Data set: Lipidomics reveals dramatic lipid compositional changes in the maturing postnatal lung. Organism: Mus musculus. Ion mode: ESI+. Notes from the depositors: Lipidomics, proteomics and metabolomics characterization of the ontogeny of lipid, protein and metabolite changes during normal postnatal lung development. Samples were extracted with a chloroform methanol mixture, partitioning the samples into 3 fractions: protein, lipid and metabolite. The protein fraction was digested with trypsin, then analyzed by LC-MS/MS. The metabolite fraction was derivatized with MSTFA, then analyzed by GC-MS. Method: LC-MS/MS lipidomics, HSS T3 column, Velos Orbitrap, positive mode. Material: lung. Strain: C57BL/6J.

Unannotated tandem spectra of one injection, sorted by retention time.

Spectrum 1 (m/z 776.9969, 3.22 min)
strong (>30%): 678.8802 694.7902
medium (5-30%): 754.6484 718.4397 747.8934 676.9443 613.1002 438.9904 645.5005 580.8232 732.8674 762.5802 664.8508 745.0380 476.4997 670.9426 573.0362 504.1830 755.4532 293.0414 596.8346 382.2373

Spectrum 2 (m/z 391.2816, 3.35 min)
strong (>30%): 279.0608 148.9671 113.1101
medium (5-30%): 167.0134 261.0273 292.8113
weak (<5%): 260.2037 308.9041 373.3838

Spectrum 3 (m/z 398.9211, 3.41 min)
strong (>30%): 381.2795 299.2124 255.0925
medium (5-30%): 300.9376 269.2429 273.2082 129.1598 247.2605 363.3845 317.1041 199.0565 215.2311 173.0962 355.2266 241.1873 353.3376 191.1409 147.0317 110.9073
weak (<5%): 341.3239 219.1023 339.3736

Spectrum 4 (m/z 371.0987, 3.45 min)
strong (>30%): 285.0078 355.0675
medium (5-30%): 299.0604 149.0439 266.9971
weak (<5%): 176.8741 268.9763 281.0490 212.8509 352.7525

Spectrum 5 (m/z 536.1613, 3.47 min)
strong (>30%): 299.0596 281.0491 149.0438 415.0340
medium (5-30%): 344.9740 167.0543 359.0259 223.0619 221.0826 341.0153 239.0930
weak (<5%): 225.0414 326.9637 503.1062

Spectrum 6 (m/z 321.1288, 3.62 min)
strong (>30%): 303.1310
medium (5-30%): 285.1389 210.9239 261.0467 275.2609 151.1344 221.0462 233.0924 276.2253 219.1474 277.1177 289.1316 263.0388 291.1685 150.0289 304.0123 162.9795 305.7715 286.1692 273.9791 232.1184 190.0580

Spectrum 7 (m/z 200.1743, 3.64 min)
strong (>30%): 143.0522 89.0838 157.0442 84.0467
medium (5-30%): 112.0039 141.0964 168.9868
weak (<5%): 131.0720 182.1507

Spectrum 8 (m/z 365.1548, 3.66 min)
strong (>30%): 347.2927 329.3085 348.2424 321.0208 320.3062 305.9758 302.1682 243.0726 322.0827 305.1191
medium (5-30%): 311.2409 251.1037 221.1866 171.0751 239.8563 225.8814 333.2048 99.0085 337.3401 151.1312 280.9855 229.1757

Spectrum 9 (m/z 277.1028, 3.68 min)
strong (>30%): 259.1177
medium (5-30%): 231.1443 203.1161 260.2725 249.0162 137.0044 217.2049 164.8250 234.2871
weak (<5%): 177.0521 164.0943 146.0676 163.1252 101.0660 179.0848 197.0043 192.1469 214.9089 199.2030

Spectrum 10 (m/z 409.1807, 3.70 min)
strong (>30%): 391.3254 400.3171 326.8884 392.3529 349.0850 363.1995
medium (5-30%): 381.2842 364.1755 374.3008 377.2090 199.0564 335.2261 301.1511 352.2628 293.3404 160.8147 115.0862 179.2317 364.8394 138.9932 348.2791 268.1070

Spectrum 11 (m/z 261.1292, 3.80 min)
strong (>30%): 243.0322 233.1530
medium (5-30%): 217.0524 131.0323 231.2139 201.0196 216.1089 241.0449 229.1169 201.9737 218.9327 218.0441 178.9396 191.0012 129.0999 127.9688 205.2099 111.1478
weak (<5%): 186.9909 246.1100 124.9980 75.0002

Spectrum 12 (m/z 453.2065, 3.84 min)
strong (>30%): 435.2485 364.2281 435.9840
medium (5-30%): 408.1118 251.2771 444.1861 445.0407 342.1637 281.1881 283.0474 393.7692 408.8957 234.2675 412.8986 353.1496 438.3570 378.9222 350.9475 362.7780 405.0829 376.1915 332.9438

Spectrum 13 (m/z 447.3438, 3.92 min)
strong (>30%): 430.9694 289.1551 141.0411 307.1808
medium (5-30%): 429.2269 85.0880 402.9443 148.9601 431.9558 274.2841 365.0657 439.3171 398.8092 415.1568
weak (<5%): 412.9317 323.0648 342.8985 387.3250 385.1941 303.1782 401.3164 416.9731

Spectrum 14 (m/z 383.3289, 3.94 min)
strong (>30%): 365.2591 247.1700
medium (5-30%): 163.1641 367.2564 285.2632 239.2397 327.1277 325.2453 199.1214 322.9454 366.1112 149.1446 233.1004 253.2708 177.1470 174.9337 147.0858 165.0645 340.9460 197.0839 201.1138
weak (<5%): 157.1904

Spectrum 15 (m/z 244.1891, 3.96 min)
strong (>30%): 226.1171
medium (5-30%): 227.1942 188.0551 160.1662 176.0776 212.0859
weak (<5%): 203.0011 157.1819 185.2159 198.7931 119.1141

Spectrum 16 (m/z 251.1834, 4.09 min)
strong (>30%): 233.1750 117.1078 175.0595
medium (5-30%): 120.0666 195.1313 135.1805 193.1475 191.1306 205.2030 121.0403 209.1410 180.1747 123.0596 154.1724 223.0478 136.9236
weak (<5%): 234.1031 114.9981 104.0499 190.2017 181.1287 219.1617

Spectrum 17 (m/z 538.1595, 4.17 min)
strong (>30%): 301.0570 299.0594 149.0438 417.0314 283.0462 281.0488 300.0597 346.9717
medium (5-30%): 167.0547 361.0244 151.0405 282.0501 416.0319 221.0822 223.0624 343.0133 344.9733 225.0553 359.0237 128.9530 184.0731 150.0417

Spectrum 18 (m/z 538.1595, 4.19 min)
strong (>30%): 521.1296
medium (5-30%): 505.0613 281.0852 283.0712 520.1650 282.0354

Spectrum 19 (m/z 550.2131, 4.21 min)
strong (>30%): 221.0826 225.0409 239.0933 149.0438 299.0604
medium (5-30%): 295.1007 167.0539 281.0476 369.1219 355.0674 128.9527
weak (<5%): 175.2121 404.0208 274.8055 341.0844 386.9339 351.7583 362.2313

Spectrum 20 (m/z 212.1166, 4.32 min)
strong (>30%): 180.1390 194.1233
medium (5-30%): 153.1215 152.0983 195.2166 154.0834 165.9536 126.1488 119.0521 123.0955 113.1399 168.9875

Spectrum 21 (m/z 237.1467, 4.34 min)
strong (>30%): 219.1727 181.0488 194.9758
medium (5-30%): 220.1390 149.1041 160.0709 177.0374 163.1051
weak (<5%): 201.0842 191.1826 179.1442 139.0984 135.0304 153.0883 141.1258 145.0657 159.0443 181.8945 83.0743 177.8255 167.0592 124.1443

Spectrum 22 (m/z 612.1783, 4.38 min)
strong (>30%): 357.0652 355.0673 356.0685
medium (5-30%): 285.0081 287.0043 221.0828 149.0437 239.0933 299.0600 301.0583 223.0784 420.9890 283.0457 286.0067 281.0492 402.9813 222.0834 167.0538 417.0323 241.0902 300.0601 416.0282

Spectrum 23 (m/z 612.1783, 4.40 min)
strong (>30%): 357.0489 355.0279 356.0173
medium (5-30%): 595.2609 283.0810 594.3950 579.1418 568.5381 567.6232 371.1889 475.3777
weak (<5%): 602.2514 416.0652 221.1483 521.4667 267.2657 372.1453 375.2421 337.1598 490.0437 357.9490 447.4386

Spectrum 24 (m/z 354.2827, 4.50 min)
strong (>30%): 309.1703 103.0308 174.9797 337.1630
medium (5-30%): 336.2169 294.0940 295.1455
weak (<5%): 310.0421 254.7488 296.0749 211.0471 266.9139 209.1368 190.9592 338.0517 322.1635 291.1725

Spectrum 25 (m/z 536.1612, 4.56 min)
strong (>30%): 299.0596 281.0490 149.0437 415.0338
medium (5-30%): 344.9741 167.0541 359.0256 221.0826 223.0621 341.0156 239.0931
weak (<5%): 225.0409 326.9645 355.0667

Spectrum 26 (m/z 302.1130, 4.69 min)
strong (>30%): 257.0256 284.2270 285.1524 243.1494
medium (5-30%): 239.1151 267.1814 270.1939 233.1676 242.1721 240.3020 261.0503 241.2462 254.0611 141.0487 266.2300 258.0004
weak (<5%): 199.0068 212.9883 178.1843 133.1458 212.0427 215.0789

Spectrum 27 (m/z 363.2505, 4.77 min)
strong (>30%): 247.1145 345.1544 149.0065
medium (5-30%): 99.1299 265.1254 318.0959 300.2300 196.2346 233.0369 302.9319 331.2280 245.2347
weak (<5%): 281.2953 318.8607 346.1867 295.3660 319.9244 167.1284 251.1110 316.1783 284.9500 133.1656

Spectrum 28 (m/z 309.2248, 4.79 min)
strong (>30%): 175.0651 117.0929 291.2115 233.1479
medium (5-30%): 251.1876 249.0465 193.0099 273.2484 281.0684 223.1538 263.1103
weak (<5%): 194.9713 267.1197 252.2090 235.0840 237.0146 292.1582 211.0110 274.1100 136.1524 266.2516 123.0698

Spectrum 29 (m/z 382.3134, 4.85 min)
strong (>30%): 103.0747 382.3142 128.9524 144.9259
medium (5-30%): 145.9178 223.9730 308.3657 300.8430 342.2715 261.1833 110.9794 195.1787 131.0390

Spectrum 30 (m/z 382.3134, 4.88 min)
strong (>30%): 103.0930 365.1661 364.1653 175.1609 337.3264 284.3009 247.2245 319.1823 350.1835
medium (5-30%): 323.0815 324.1939 338.3130 326.8981 266.0433 205.0476 322.1399 279.0338 173.0132 325.2196 356.0187 137.1220 135.1048

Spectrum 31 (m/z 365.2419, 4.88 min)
strong (>30%): 247.1867 264.2130
medium (5-30%): 128.9524 246.1830 263.2098 144.9257 97.0643 263.1607 137.8612
weak (<5%): 105.8693 216.8379 330.3319 238.7473 131.0688 92.9076

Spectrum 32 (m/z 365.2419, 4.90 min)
strong (>30%): 247.0834 289.1053 334.0627 348.1325 264.2476 349.2414
medium (5-30%): 97.0741 321.1370 306.2196 113.1484 307.3174 100.9913 131.0369 303.1091 184.1474 309.0748 271.2547 322.9954 111.0737 171.0750 290.9862 325.0664

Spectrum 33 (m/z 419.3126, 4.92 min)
strong (>30%): 275.0004 127.1182 293.1579
medium (5-30%): 401.1208 149.0296 402.2934 375.1219 358.7899 374.1835 227.2464 338.0746 391.3643 370.6725 356.1927 360.9704 376.0106 388.1619 251.0479 295.2625 378.0362
weak (<5%): 304.3728 284.2431

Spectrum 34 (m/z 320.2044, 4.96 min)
strong (>30%): 232.1284 302.3071 242.9022 251.2070 303.2397 275.1567 276.0158
medium (5-30%): 278.8663 233.2648 260.9871 180.2013 125.1636 187.1961 289.1231 208.2603 261.8951 260.0916 251.9644 101.1389 228.0435 235.0100 182.2010

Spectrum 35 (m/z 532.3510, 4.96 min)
strong (>30%): 375.1692 431.2313
medium (5-30%): 487.2935
weak (<5%): 275.1382 128.9521 502.5940 147.0602 206.7608 276.0443 144.9253 133.9458 144.8861 475.4012 93.8996

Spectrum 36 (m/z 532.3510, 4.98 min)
strong (>30%): 487.2598 431.2321
medium (5-30%): 488.1959 469.5615 488.8021 520.5991 514.1434 390.0989
weak (<5%): 473.1479 423.2630 459.9634 247.1028 158.9508 429.0768 431.8560 269.0262 501.5252 406.8676 451.2760 497.4615 433.2398 505.2477

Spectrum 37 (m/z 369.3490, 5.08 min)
strong (>30%): 327.1750 280.9799 352.1638 351.2882 324.3530 146.9856 313.1610
medium (5-30%): 299.3378 267.2407 341.2247 257.2955 285.1722 211.0009 282.0091 325.9881 325.3501 243.1504 335.6781 273.2809 158.1816 298.2924 171.1903

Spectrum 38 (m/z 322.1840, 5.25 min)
strong (>30%): 277.1755
medium (5-30%): 305.1731 304.2339 262.0527 259.1364 262.9124
weak (<5%): 300.2052 261.0952 280.1934 99.9674 278.9919 278.2821 155.0913 222.8766 203.1488 174.0822 253.2054

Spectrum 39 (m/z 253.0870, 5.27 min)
strong (>30%): 235.1202 196.1434 236.0835 138.0992
medium (5-30%): 217.1771 193.0844 195.0459 178.1067 210.9818 207.1488 197.0957
weak (<5%): 141.0875 156.0672 179.0621 175.0576 89.0220 225.0575 165.0976 139.0810 171.1625 221.1781 95.0360

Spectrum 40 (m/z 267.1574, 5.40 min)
strong (>30%): 249.1310
medium (5-30%): 211.0512 203.1522 231.2271 169.1430 210.2067 183.1664 207.0066 123.1095
weak (<5%): 209.1520 99.1371 237.0770 116.9992 250.2363 154.9692 225.2009 151.1548 197.2224 159.1418 208.1549 138.1200 163.0854

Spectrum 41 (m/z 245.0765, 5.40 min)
strong (>30%): 245.0767 128.9527
medium (5-30%): 146.1166 203.0677
weak (<5%): 98.9747 144.9264 227.1055 193.8231 227.1363 173.8049 165.9527 100.9326 210.8327 115.0867 113.9691

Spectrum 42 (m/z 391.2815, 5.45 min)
strong (>30%): 279.0866 148.9360 113.0556
medium (5-30%): 166.9548 261.0772 373.2098 374.1879
weak (<5%): 333.1683 347.9285 331.1148

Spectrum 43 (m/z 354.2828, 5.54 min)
strong (>30%): 103.0453 175.0382 337.1721
medium (5-30%): 336.4188 309.2331
weak (<5%): 266.9489 294.1533

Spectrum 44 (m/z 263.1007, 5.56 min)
strong (>30%): 245.1528
medium (5-30%): 203.0019 206.9021 227.2061 165.1436 205.2362 227.9562 135.0994 113.1448 230.9272
weak (<5%): 111.1521 221.0540 101.1165 222.2774 126.9766 167.1183 107.0831 217.2277 149.1627 121.1575 215.9163 150.9593

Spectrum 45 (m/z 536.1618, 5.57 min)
strong (>30%): 299.0598 281.0493 149.0439 415.0342
medium (5-30%): 344.9741 167.0543 359.0258 221.0829 223.0621 341.0154 239.0928
weak (<5%): 225.0413 326.9628 355.0675

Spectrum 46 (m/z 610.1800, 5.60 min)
strong (>30%): 355.0674 285.0076
medium (5-30%): 221.0826 299.0597 149.0438 239.0930 281.0492 400.9821 415.0344 418.9919 344.9748 167.0545
weak (<5%): 225.0401

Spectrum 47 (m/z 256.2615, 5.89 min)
strong (>30%): 238.0493 239.0934 196.1589 197.0760 210.0946 199.0023 228.1680
medium (5-30%): 220.2780 221.1742 211.1085 212.1141 128.0335 200.0469 214.0603 215.1174 161.1089 114.1209 156.0830 143.0557 163.0669 135.0842 152.0554

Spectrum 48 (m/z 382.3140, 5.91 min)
strong (>30%): 103.0499 337.1326 175.1427 365.3138 364.2927
medium (5-30%): 250.1217 322.9160 322.2428 232.1299 319.2201 294.2871 291.1766 221.2169 266.2342 215.0791 135.0284 133.0778 267.0004 340.1147 317.9412 95.0661 250.9789

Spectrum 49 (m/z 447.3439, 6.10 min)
strong (>30%): 289.1149 431.1069 141.1022 429.2256 307.2298
medium (5-30%): 411.2149 430.4590 99.1145 85.0736 447.3388 387.0478 402.9366 384.4017 148.9840 363.1860
weak (<5%): 273.0975 286.9258 389.0910 353.1787 425.0043 393.4596 412.1703

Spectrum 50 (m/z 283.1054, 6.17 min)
strong (>30%): 265.1547 241.0964
medium (5-30%): 247.2618 229.1142 223.1100 227.0432 255.1045 199.1034 225.1103 195.1348 183.0978
weak (<5%): 185.1643 213.1858 170.1711 237.0539 163.0199 240.0560 155.1837 169.1416 133.0470 241.9790 197.2249

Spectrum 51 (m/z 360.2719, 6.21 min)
strong (>30%): 301.0804 283.1873 144.9000 84.9913 315.1187
medium (5-30%): 301.9908 181.1514 297.2614 342.1564 300.0214 199.1567 325.0750 314.1400 324.1499 163.1536 145.9786 284.1143 343.1270 99.0569 328.1670
weak (<5%): 255.0959 290.2084

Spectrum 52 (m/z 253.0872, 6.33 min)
strong (>30%): 235.1521 196.1899
medium (5-30%): 236.2018 138.0677 211.0390 178.1480 193.0947 210.2072 221.2164 217.2762 197.1344 207.1695
weak (<5%): 195.0964 111.1012 139.0409 180.0996 161.1656 169.0132 181.0803 194.1314 137.0321 149.1010

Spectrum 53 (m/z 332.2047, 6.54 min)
strong (>30%): 287.1885 314.1491 315.1723 290.1883 272.1755
medium (5-30%): 113.0700 269.1780 169.0888 303.1255 274.0079 253.1796 286.2068 288.9404 296.9870 255.9289 230.0972 260.2893 250.0186 250.9188
weak (<5%): 258.1831 288.1893 273.1768

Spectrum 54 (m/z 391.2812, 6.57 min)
strong (>30%): 279.1031 148.9260 113.0637
medium (5-30%): 261.1601 166.9661 373.2211 374.2051 355.1368
weak (<5%): 263.1653 280.1253 331.0978 275.2140 346.2925 328.1955

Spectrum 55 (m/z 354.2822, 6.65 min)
strong (>30%): 103.0469 175.0683 337.0753
medium (5-30%): 309.1142
weak (<5%): 295.0463 267.0079 318.3027 211.1405

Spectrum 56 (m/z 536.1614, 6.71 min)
strong (>30%): 299.0597 281.0492 149.0439 415.0343
medium (5-30%): 344.9742 167.0543 359.0256 221.0827 223.0620 184.0721 341.0162 239.0929
weak (<5%): 225.0415 326.9637 355.0678

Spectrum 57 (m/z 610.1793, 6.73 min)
strong (>30%): 355.0674 285.0077
medium (5-30%): 221.0827 299.0596 239.0932 149.0438 281.0490 400.9820 415.0343 418.9917 344.9746 167.0543
weak (<5%): 225.0415

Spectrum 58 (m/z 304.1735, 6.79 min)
strong (>30%): 287.1218
medium (5-30%): 286.1614 113.0852 259.1042 244.0143 245.1590 258.3081
weak (<5%): 241.1797 269.1096 149.0523 272.1438 216.1428 246.0164 261.2220 194.1648

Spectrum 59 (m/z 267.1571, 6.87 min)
strong (>30%): 249.1301
medium (5-30%): 210.9790 210.1478 169.1405 207.1414 250.0664 231.2471 209.1349 232.0732 123.0483 163.0807 203.1442
weak (<5%): 155.0131 170.1291 194.0593 221.1207 153.0491 175.0883 195.1478 137.0298 152.0717 139.1174

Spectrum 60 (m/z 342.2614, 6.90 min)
strong (>30%): 283.0887
medium (5-30%): 297.2418 325.2261 84.9860 181.1728 324.1336 283.9441 163.1163 306.1719
weak (<5%): 198.9363 227.1374 281.8740 298.9346 253.0230 279.1357 301.0278 266.2400 307.2469 295.8257 316.9789 223.1387
